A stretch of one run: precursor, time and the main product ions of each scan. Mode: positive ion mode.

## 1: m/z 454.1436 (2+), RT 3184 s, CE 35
206.096 [242] / 235.187 [220] / 328.205 [187] / 335.423 [182] / 380.593 [999] / 389.066 [830] / 389.816 [442] / 435.220 [705] / 444.701 [463] / 601.022 [236]

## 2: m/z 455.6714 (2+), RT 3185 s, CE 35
311.063 [174] / 338.128 [43] / 374.147 [43] / 381.279 [999] / 390.123 [312] / 390.737 [58] / 417.294 [155] / 439.152 [295] / 439.814 [43] / 599.348 [49]

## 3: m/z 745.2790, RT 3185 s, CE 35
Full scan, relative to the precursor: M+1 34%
271.011 [44] / 399.330 [53] / 417.292 [310] / 579.273 [56] / 597.295 [325] / 615.308 [49] / 651.254 [73] / 709.285 [58] / 727.257 [999] / 728.343 [113]

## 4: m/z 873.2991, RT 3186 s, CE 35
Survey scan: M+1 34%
311.303 [172] / 519.350 [142] / 621.486 [172] / 677.607 [127] / 725.333 [142] / 743.152 [182] / 818.142 [166] / 828.366 [163] / 843.581 [186] / 855.409 [999]

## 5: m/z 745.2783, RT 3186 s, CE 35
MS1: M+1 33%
271.163 [79] / 399.303 [50] / 417.283 [313] / 579.273 [62] / 597.231 [335] / 615.293 [61] / 651.357 [69] / 709.333 [70] / 727.301 [999] / 728.286 [87]

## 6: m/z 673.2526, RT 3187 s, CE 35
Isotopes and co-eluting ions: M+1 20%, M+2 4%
311.191 [219] / 319.256 [231] / 363.228 [344] / 435.253 [166] / 475.348 [188] / 493.456 [202] / 551.414 [360] / 629.421 [176] / 654.344 [176] / 655.401 [999]

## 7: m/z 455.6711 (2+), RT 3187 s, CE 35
311.101 [190] / 338.222 [50] / 374.138 [71] / 381.245 [999] / 390.229 [402] / 417.336 [148] / 439.224 [475] / 446.184 [49] / 469.368 [53] / 599.184 [61]

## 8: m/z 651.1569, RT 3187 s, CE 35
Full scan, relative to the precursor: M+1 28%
271.078 [999] / 272.083 [277] / 433.212 [48] / 475.288 [37] / 519.157 [628] / 520.227 [264] / 565.174 [61] / 566.243 [32]

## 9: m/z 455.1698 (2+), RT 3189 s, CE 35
311.175 [160] / 338.145 [51] / 374.033 [58] / 381.127 [999] / 390.065 [312] / 417.089 [151] / 437.254 [44] / 439.034 [449] / 469.232 [44] / 599.195 [70]

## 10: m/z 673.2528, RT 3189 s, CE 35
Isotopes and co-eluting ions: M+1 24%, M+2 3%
311.253 [230] / 319.227 [257] / 363.133 [417] / 435.292 [240] / 475.371 [160] / 493.376 [232] / 551.344 [427] / 629.423 [228] / 654.345 [192] / 655.405 [999]

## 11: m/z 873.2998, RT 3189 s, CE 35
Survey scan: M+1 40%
271.214 [163] / 311.312 [157] / 519.144 [263] / 649.475 [151] / 724.961 [228] / 743.434 [191] / 835.552 [363] / 837.329 [250] / 854.795 [179] / 855.531 [999]

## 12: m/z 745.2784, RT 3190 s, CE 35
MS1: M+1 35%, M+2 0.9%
271.097 [204] / 417.247 [189] / 433.104 [65] / 435.317 [48] / 579.344 [48] / 597.269 [252] / 651.337 [49] / 709.404 [76] / 727.288 [999] / 728.350 [66]

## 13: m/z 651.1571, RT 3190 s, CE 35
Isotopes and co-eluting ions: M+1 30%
271.084 [999] / 272.067 [259] / 433.115 [31] / 519.141 [672] / 520.130 [265] / 565.146 [71]

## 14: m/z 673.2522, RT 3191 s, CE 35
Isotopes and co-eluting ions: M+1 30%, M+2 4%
311.227 [217] / 319.283 [238] / 363.210 [379] / 435.344 [246] / 475.246 [219] / 493.305 [231] / 551.310 [464] / 629.324 [221] / 654.392 [202] / 655.412 [999]

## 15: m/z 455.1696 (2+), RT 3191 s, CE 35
310.980 [177] / 338.162 [53] / 374.207 [80] / 381.129 [999] / 390.063 [356] / 417.130 [156] / 439.129 [522] / 446.172 [74] / 469.292 [61] / 567.272 [46]

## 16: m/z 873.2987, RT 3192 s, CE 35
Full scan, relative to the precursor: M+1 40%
519.285 [608] / 595.070 [333] / 643.386 [439] / 696.753 [290] / 725.427 [511] / 732.826 [345] / 782.683 [409] / 828.441 [492] / 843.413 [593] / 855.447 [999]

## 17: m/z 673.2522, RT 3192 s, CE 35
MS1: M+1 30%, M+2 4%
311.292 [236] / 319.212 [293] / 363.186 [403] / 435.230 [180] / 475.301 [183] / 493.315 [235] / 551.262 [420] / 629.264 [253] / 655.333 [999] / 656.398 [380]

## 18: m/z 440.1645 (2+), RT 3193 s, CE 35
301.037 [197] / 323.122 [127] / 366.019 [930] / 366.753 [73] / 374.988 [999] / 401.683 [85] / 402.311 [129] / 421.324 [64] / 430.939 [216] / 569.006 [69]

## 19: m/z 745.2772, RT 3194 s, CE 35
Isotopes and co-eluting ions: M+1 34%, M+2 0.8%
271.103 [424] / 417.327 [130] / 433.222 [132] / 435.340 [78] / 579.445 [49] / 596.509 [43] / 597.385 [252] / 709.429 [101] / 726.307 [253] / 727.305 [999]

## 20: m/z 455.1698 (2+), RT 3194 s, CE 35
311.185 [190] / 338.180 [49] / 374.168 [94] / 381.128 [999] / 390.156 [402] / 417.155 [204] / 437.370 [71] / 439.116 [614] / 469.238 [58] / 599.264 [48]

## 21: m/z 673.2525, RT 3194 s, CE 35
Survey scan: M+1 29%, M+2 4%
311.196 [261] / 319.325 [199] / 363.138 [420] / 435.238 [195] / 475.311 [164] / 493.336 [190] / 551.369 [414] / 629.386 [215] / 655.267 [999] / 656.317 [379]

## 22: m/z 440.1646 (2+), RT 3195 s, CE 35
301.086 [187] / 323.040 [128] / 366.046 [838] / 375.007 [999] / 375.823 [40] / 402.145 [288] / 421.418 [45] / 422.331 [34] / 431.053 [210] / 569.367 [62]

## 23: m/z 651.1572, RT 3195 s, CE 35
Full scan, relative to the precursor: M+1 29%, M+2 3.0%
271.074 [999] / 272.166 [348] / 433.147 [38] / 475.190 [35] / 519.137 [613] / 520.238 [350] / 564.988 [38] / 566.093 [37]

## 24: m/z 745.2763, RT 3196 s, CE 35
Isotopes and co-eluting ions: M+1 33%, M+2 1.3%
271.143 [519] / 417.367 [81] / 433.201 [164] / 435.321 [76] / 596.477 [50] / 597.395 [242] / 615.375 [51] / 709.334 [95] / 726.339 [261] / 727.381 [999]

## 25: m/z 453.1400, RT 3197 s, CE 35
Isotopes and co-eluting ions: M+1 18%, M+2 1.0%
291.347 [309] / 366.121 [254] / 388.217 [316] / 393.295 [275] / 407.241 [306] / 409.295 [177] / 417.259 [418] / 434.502 [212] / 435.328 [999] / 444.279 [692]

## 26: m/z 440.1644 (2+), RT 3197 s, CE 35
301.170 [196] / 311.148 [58] / 323.094 [112] / 366.080 [999] / 375.029 [896] / 402.097 [222] / 421.280 [48] / 431.106 [212] / 569.302 [58] / 601.263 [37]

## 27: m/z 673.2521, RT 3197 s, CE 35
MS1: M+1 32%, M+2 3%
311.233 [230] / 319.211 [340] / 363.096 [380] / 435.286 [211] / 475.267 [155] / 493.305 [229] / 551.344 [396] / 629.398 [226] / 655.326 [999] / 656.363 [486]

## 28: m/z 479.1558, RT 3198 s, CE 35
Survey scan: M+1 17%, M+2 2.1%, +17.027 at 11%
331.264 [312] / 337.293 [136] / 351.074 [136] / 403.880 [106] / 414.980 [155] / 443.498 [94] / 459.532 [88] / 460.433 [182] / 461.349 [999] / 470.386 [235]

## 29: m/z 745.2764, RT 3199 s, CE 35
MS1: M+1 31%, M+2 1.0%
271.100 [603] / 417.343 [76] / 433.209 [219] / 435.266 [99] / 579.253 [62] / 597.298 [336] / 615.347 [70] / 709.411 [112] / 726.405 [318] / 727.329 [999]

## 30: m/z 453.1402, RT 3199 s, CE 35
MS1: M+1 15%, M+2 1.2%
205.193 [432] / 354.352 [99] / 365.663 [99] / 388.052 [641] / 407.208 [104] / 409.375 [169] / 421.187 [224] / 429.768 [104] / 434.760 [159] / 435.362 [999]

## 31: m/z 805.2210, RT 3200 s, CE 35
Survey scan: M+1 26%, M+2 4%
271.054 [715] / 433.098 [83] / 519.129 [999] / 557.280 [55] / 787.255 [48]

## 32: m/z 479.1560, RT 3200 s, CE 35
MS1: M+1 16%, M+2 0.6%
308.238 [64] / 331.171 [224] / 351.434 [138] / 366.674 [66] / 374.655 [49] / 403.250 [56] / 413.238 [75] / 443.417 [145] / 460.305 [89] / 461.396 [999]

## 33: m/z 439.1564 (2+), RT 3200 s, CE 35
191.037 [78] / 311.163 [356] / 365.109 [546] / 365.762 [78] / 374.065 [999] / 401.122 [312] / 417.322 [137] / 430.084 [326] / 567.259 [267] / 569.233 [87]

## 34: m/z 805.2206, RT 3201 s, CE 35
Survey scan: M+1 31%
271.149 [660] / 433.202 [88] / 475.180 [31] / 519.161 [999] / 557.296 [54] / 787.438 [30]

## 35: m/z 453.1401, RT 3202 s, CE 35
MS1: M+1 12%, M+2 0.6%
156.928 [240] / 187.035 [251] / 205.204 [511] / 301.170 [240] / 378.753 [456] / 379.466 [423] / 409.304 [283] / 425.427 [214] / 434.660 [452] / 435.461 [999]

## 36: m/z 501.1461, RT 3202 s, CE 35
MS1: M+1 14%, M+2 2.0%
303.362 [60] / 320.983 [123] / 339.153 [100] / 381.281 [84] / 398.777 [93] / 435.870 [82] / 457.269 [999] / 465.218 [102] / 483.191 [607] / 492.385 [75]

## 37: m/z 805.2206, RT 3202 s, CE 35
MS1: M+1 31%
271.063 [651] / 272.077 [80] / 433.233 [81] / 475.045 [36] / 519.134 [999] / 520.151 [190] / 557.206 [49]

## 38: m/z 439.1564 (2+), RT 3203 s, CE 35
191.063 [557] / 203.184 [243] / 311.110 [461] / 365.114 [658] / 374.057 [999] / 393.500 [197] / 401.266 [388] / 421.339 [180] / 430.232 [198] / 567.332 [296]

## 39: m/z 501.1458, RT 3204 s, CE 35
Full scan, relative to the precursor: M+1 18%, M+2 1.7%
162.982 [168] / 176.912 [78] / 223.135 [67] / 320.945 [510] / 325.085 [100] / 337.190 [92] / 339.078 [380] / 415.344 [68] / 457.296 [999] / 483.071 [815]

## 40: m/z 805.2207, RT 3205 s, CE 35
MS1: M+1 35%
271.075 [688] / 433.147 [78] / 475.155 [31] / 519.150 [999] / 557.273 [52] / 787.393 [34]

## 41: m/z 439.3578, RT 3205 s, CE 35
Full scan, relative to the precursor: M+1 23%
191.153 [999] / 203.200 [394] / 217.161 [157] / 249.216 [162] / 311.118 [172] / 365.071 [283] / 374.060 [423] / 374.883 [131] / 393.453 [310] / 401.158 [141]

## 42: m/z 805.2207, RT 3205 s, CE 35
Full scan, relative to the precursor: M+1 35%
271.070 [636] / 272.165 [74] / 433.084 [65] / 519.143 [999] / 520.123 [171] / 557.194 [57] / 787.223 [38]

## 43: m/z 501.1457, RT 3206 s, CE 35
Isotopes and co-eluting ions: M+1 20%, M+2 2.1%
162.941 [232] / 303.011 [172] / 320.907 [488] / 324.928 [277] / 338.931 [446] / 427.208 [66] / 447.119 [66] / 457.366 [427] / 482.358 [85] / 483.108 [999]

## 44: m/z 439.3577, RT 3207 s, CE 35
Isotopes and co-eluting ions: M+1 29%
191.090 [999] / 201.172 [81] / 203.228 [340] / 217.229 [148] / 231.182 [70] / 249.102 [162] / 311.132 [84] / 365.072 [103] / 374.019 [160] / 393.427 [261]

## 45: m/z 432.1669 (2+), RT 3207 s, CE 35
181.031 [307] / 277.279 [294] / 293.054 [114] / 311.116 [376] / 358.125 [136] / 367.105 [999] / 423.118 [240] / 552.440 [173] / 553.334 [867] / 587.349 [165]

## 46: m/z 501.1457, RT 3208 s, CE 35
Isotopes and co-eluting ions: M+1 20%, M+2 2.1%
320.830 [668] / 321.841 [572] / 339.079 [427] / 339.932 [666] / 448.045 [273] / 457.417 [909] / 458.383 [351] / 483.438 [640] / 484.101 [999] / 493.075 [280]

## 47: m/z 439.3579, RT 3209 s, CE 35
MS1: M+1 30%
191.167 [999] / 201.097 [78] / 203.211 [351] / 205.185 [76] / 217.121 [166] / 247.167 [76] / 249.116 [154] / 374.125 [104] / 393.426 [314] / 421.360 [100]

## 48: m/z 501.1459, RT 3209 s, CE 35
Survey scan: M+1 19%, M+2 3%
163.009 [271] / 320.952 [508] / 321.771 [391] / 325.912 [267] / 338.773 [201] / 339.973 [267] / 457.263 [999] / 458.338 [306] / 483.547 [865] / 484.279 [657]

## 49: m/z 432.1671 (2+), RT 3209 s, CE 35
146.932 [89] / 180.952 [226] / 277.125 [267] / 311.138 [308] / 367.055 [999] / 394.069 [89] / 423.065 [249] / 552.407 [199] / 553.308 [682] / 587.364 [137]

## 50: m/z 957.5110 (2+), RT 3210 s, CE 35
399.589 [652] / 620.499 [706] / 649.219 [715] / 809.586 [665] / 813.290 [915] / 883.618 [709] / 909.339 [999] / 921.052 [709] / 1070.418 [777] / 1235.700 [990]

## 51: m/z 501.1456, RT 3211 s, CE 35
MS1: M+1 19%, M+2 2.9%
320.974 [362] / 322.012 [428] / 325.057 [157] / 325.953 [220] / 339.270 [287] / 340.186 [186] / 457.341 [409] / 458.311 [471] / 482.899 [168] / 483.896 [999]

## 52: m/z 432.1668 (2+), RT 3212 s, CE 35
180.983 [237] / 277.108 [258] / 293.148 [103] / 310.267 [91] / 311.212 [336] / 367.045 [999] / 423.336 [169] / 552.332 [160] / 553.297 [740] / 587.287 [129]

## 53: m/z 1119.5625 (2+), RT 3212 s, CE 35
531.594 [279] / 736.063 [362] / 871.091 [335] / 913.183 [307] / 1004.832 [732] / 1101.583 [917] / 1541.311 [999]

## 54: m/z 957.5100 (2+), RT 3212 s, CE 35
605.729 [999] / 679.553 [525] / 708.924 [527] / 719.202 [761] / 795.091 [478] / 921.883 [665]

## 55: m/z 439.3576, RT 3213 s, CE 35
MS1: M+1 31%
191.108 [999] / 192.169 [310] / 203.239 [347] / 217.107 [226] / 301.105 [189] / 366.001 [794] / 374.940 [950] / 393.366 [329] / 394.416 [298] / 401.925 [230]

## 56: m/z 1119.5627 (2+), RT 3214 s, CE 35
638.602 [288] / 782.397 [253] / 825.523 [287] / 1075.260 [469] / 1101.406 [714] / 1104.065 [999]

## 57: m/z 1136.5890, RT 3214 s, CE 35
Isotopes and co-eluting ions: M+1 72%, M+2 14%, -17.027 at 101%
1006.322 [999] / 1136.593 [999]

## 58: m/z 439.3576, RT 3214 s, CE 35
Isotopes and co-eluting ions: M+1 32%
191.141 [954] / 192.218 [323] / 203.086 [411] / 311.063 [284] / 366.037 [880] / 374.950 [999] / 393.385 [285] / 394.421 [298] / 401.930 [317] / 430.668 [193]

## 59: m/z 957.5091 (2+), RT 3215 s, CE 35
517.496 [302] / 767.160 [364] / 793.111 [243] / 918.225 [369] / 940.587 [999]

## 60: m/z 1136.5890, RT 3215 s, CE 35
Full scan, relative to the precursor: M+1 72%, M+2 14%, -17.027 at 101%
764.434 [192] / 769.462 [357] / 879.136 [439] / 989.184 [340] / 1081.973 [999]

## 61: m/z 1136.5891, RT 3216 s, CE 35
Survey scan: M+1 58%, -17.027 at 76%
757.696 [259] / 763.454 [999] / 1024.855 [318] / 1092.302 [259] / 1104.116 [970]

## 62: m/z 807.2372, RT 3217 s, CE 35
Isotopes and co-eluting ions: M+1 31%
271.050 [737] / 272.197 [41] / 433.168 [74] / 475.185 [38] / 519.124 [999] / 520.119 [139] / 559.296 [58] / 789.350 [31]

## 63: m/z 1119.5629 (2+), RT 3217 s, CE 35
407.085 [225] / 781.883 [204] / 842.431 [205] / 957.246 [509] / 972.483 [184] / 1037.993 [999]

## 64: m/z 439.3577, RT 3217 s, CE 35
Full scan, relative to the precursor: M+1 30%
191.078 [330] / 192.208 [173] / 203.212 [142] / 301.093 [186] / 311.197 [201] / 366.039 [999] / 375.304 [549] / 394.402 [118] / 401.925 [249] / 430.696 [239]

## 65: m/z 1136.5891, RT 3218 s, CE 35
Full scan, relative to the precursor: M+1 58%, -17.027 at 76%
491.142 [786] / 825.016 [457] / 855.320 [588] / 1007.449 [292] / 1072.363 [999]

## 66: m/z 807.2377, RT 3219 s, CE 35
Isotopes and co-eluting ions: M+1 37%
271.077 [789] / 433.089 [94] / 475.125 [32] / 519.174 [999] / 520.156 [68] / 559.241 [62] / 789.308 [38]

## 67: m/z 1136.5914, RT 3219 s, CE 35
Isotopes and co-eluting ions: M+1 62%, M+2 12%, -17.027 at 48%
635.549 [278] / 823.373 [361] / 941.485 [471] / 976.299 [472] / 1062.663 [692] / 1081.435 [390] / 1086.715 [999] / 1096.821 [527] / 1110.167 [334] / 1118.737 [471]

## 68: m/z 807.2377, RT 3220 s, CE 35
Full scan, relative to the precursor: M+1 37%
271.115 [679] / 272.170 [36] / 433.142 [86] / 519.176 [999] / 520.216 [75] / 559.254 [61] / 789.291 [34]

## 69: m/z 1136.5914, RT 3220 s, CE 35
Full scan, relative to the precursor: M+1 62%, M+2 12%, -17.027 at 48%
575.450 [599] / 765.389 [409] / 951.666 [513] / 961.472 [560] / 965.897 [721] / 1101.141 [999]

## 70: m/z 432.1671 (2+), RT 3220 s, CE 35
146.958 [85] / 180.985 [288] / 277.205 [274] / 311.095 [413] / 358.175 [92] / 367.269 [999] / 423.351 [239] / 553.219 [864] / 554.382 [174] / 587.269 [176]

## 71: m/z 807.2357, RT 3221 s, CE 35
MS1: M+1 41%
271.094 [759] / 433.183 [81] / 501.211 [33] / 519.148 [999] / 559.238 [67] / 789.333 [32]

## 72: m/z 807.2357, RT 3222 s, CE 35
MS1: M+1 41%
271.113 [641] / 433.095 [75] / 519.185 [999] / 520.165 [43] / 559.232 [51]

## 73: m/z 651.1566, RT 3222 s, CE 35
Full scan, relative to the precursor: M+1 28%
271.104 [999] / 272.123 [221] / 433.168 [48] / 519.157 [624] / 520.202 [252] / 565.086 [59]

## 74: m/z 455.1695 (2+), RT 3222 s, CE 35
311.043 [423] / 374.233 [152] / 381.117 [828] / 390.176 [414] / 417.194 [279] / 430.183 [170] / 437.055 [168] / 439.112 [999] / 599.343 [299] / 767.288 [373]

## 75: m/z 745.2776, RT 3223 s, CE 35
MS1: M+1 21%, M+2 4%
271.073 [366] / 433.207 [115] / 435.296 [73] / 579.445 [73] / 596.508 [103] / 597.283 [471] / 615.213 [99] / 709.417 [80] / 726.221 [263] / 727.345 [999]

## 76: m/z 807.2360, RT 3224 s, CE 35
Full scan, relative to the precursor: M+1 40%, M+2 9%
271.101 [641] / 433.155 [78] / 475.174 [34] / 519.155 [999] / 520.264 [47] / 559.299 [57]

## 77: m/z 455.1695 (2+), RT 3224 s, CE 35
311.205 [305] / 374.049 [172] / 381.152 [606] / 390.077 [372] / 417.224 [201] / 430.137 [133] / 439.108 [999] / 446.238 [115] / 599.327 [360] / 767.283 [335]

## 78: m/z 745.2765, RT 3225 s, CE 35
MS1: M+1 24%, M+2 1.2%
271.075 [967] / 433.123 [246] / 579.351 [105] / 583.278 [133] / 596.311 [121] / 597.393 [552] / 614.475 [90] / 615.436 [126] / 726.321 [340] / 727.379 [999]

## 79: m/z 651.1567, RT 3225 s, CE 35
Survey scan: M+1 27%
271.081 [999] / 272.073 [225] / 433.152 [48] / 475.194 [33] / 519.161 [631] / 520.209 [261] / 565.056 [67]

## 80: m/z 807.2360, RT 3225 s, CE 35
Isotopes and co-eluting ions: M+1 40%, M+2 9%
271.096 [711] / 272.076 [499] / 273.126 [80] / 433.127 [52] / 434.179 [59] / 519.200 [643] / 520.166 [999] / 521.212 [264] / 560.285 [90] / 790.411 [45]

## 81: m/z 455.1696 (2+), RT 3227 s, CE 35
311.174 [512] / 374.205 [176] / 381.203 [613] / 390.104 [490] / 430.183 [153] / 437.283 [194] / 439.247 [999] / 446.253 [153] / 599.174 [357] / 767.252 [632]

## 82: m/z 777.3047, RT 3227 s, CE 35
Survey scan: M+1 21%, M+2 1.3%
519.176 [31] / 611.345 [69] / 629.409 [81] / 723.372 [58] / 740.500 [101] / 741.412 [546] / 758.237 [155] / 759.321 [999]

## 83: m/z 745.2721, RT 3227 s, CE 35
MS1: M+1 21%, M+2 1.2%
271.067 [999] / 433.088 [219] / 579.411 [80] / 583.321 [95] / 596.477 [70] / 597.309 [408] / 615.334 [80] / 709.450 [81] / 726.358 [266] / 727.375 [661]

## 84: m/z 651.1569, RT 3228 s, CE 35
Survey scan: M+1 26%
271.077 [999] / 272.153 [358] / 433.193 [39] / 434.214 [33] / 519.162 [541] / 520.131 [426] / 565.167 [36] / 566.151 [47]

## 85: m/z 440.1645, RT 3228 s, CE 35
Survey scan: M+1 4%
191.200 [106] / 301.219 [175] / 311.160 [195] / 323.067 [105] / 366.065 [999] / 374.951 [997] / 401.750 [112] / 402.367 [120] / 421.324 [257] / 430.985 [291]

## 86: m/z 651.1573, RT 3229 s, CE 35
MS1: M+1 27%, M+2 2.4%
271.088 [999] / 433.098 [45] / 475.240 [36] / 519.131 [670] / 565.221 [66]

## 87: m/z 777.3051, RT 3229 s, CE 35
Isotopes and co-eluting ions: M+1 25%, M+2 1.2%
519.241 [66] / 579.436 [37] / 611.418 [80] / 629.313 [80] / 647.286 [33] / 723.382 [76] / 740.494 [95] / 741.426 [667] / 758.325 [191] / 759.400 [999]

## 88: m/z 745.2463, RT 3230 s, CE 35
271.104 [999] / 433.194 [188] / 565.184 [45] / 579.284 [50] / 583.309 [113] / 597.305 [276] / 614.369 [46] / 709.379 [60] / 726.418 [181] / 727.386 [378]

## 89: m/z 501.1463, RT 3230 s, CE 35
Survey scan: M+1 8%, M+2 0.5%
253.292 [201] / 315.136 [151] / 319.301 [206] / 426.821 [276] / 438.922 [168] / 451.235 [139] / 455.342 [211] / 457.356 [328] / 482.273 [288] / 483.228 [999]

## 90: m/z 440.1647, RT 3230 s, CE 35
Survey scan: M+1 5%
191.098 [60] / 301.095 [182] / 311.212 [174] / 323.097 [192] / 366.049 [829] / 374.989 [999] / 401.937 [279] / 421.298 [282] / 422.359 [105] / 431.063 [208]

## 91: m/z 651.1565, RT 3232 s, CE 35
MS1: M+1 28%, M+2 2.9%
271.078 [999] / 433.181 [53] / 475.130 [32] / 519.122 [660] / 565.118 [56]

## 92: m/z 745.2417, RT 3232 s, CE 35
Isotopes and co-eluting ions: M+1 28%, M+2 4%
271.059 [999] / 433.082 [197] / 579.387 [43] / 583.179 [98] / 596.259 [40] / 597.296 [223] / 615.301 [30] / 709.360 [40] / 726.498 [181] / 727.340 [310]

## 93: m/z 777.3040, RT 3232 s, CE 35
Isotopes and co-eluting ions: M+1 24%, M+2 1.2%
271.063 [69] / 449.447 [35] / 519.231 [128] / 611.476 [91] / 629.513 [101] / 723.371 [46] / 740.611 [102] / 741.382 [589] / 758.295 [160] / 759.345 [999]

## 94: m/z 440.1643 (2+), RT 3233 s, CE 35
301.131 [164] / 311.110 [217] / 323.255 [130] / 366.054 [999] / 375.066 [832] / 402.132 [269] / 421.300 [287] / 422.381 [145] / 431.060 [208] / 569.239 [200]

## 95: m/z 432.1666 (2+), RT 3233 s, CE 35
180.916 [356] / 277.158 [333] / 311.152 [445] / 358.210 [220] / 366.662 [328] / 367.271 [830] / 423.248 [214] / 552.345 [175] / 553.328 [999] / 587.367 [191]

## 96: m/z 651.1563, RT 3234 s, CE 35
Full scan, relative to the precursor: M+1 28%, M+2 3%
271.089 [999] / 433.172 [57] / 475.238 [32] / 519.178 [677] / 565.116 [59]

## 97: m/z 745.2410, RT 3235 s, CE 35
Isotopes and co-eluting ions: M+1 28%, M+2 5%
271.111 [999] / 433.157 [210] / 565.262 [38] / 579.418 [50] / 583.265 [102] / 596.474 [51] / 597.342 [211] / 615.354 [50] / 726.289 [128] / 727.383 [334]

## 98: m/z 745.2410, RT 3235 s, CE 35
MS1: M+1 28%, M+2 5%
271.058 [999] / 272.196 [102] / 433.186 [217] / 579.298 [44] / 583.240 [126] / 597.302 [251] / 615.410 [68] / 709.264 [55] / 727.298 [508] / 728.363 [63]

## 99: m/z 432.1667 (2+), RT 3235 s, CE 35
181.053 [276] / 277.011 [372] / 293.184 [186] / 311.116 [356] / 358.239 [156] / 366.563 [323] / 367.189 [999] / 423.183 [242] / 553.310 [946] / 587.391 [197]

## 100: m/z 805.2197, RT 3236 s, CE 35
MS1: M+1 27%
271.077 [999] / 389.280 [67] / 390.358 [52] / 519.237 [784] / 557.417 [160] / 581.253 [90] / 657.379 [149] / 675.254 [64] / 786.508 [108] / 787.401 [158]

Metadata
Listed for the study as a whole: Petroselinum crispum, blank sample
MS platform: LTQ-FT (Thermo Fisher Scientific)
This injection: tissue: root; cultivar: Paramount; organism: Petroselinum crispum; treatment: cultivation shelf grown, 15N labeled
Study: LC-MS analysis of parsley
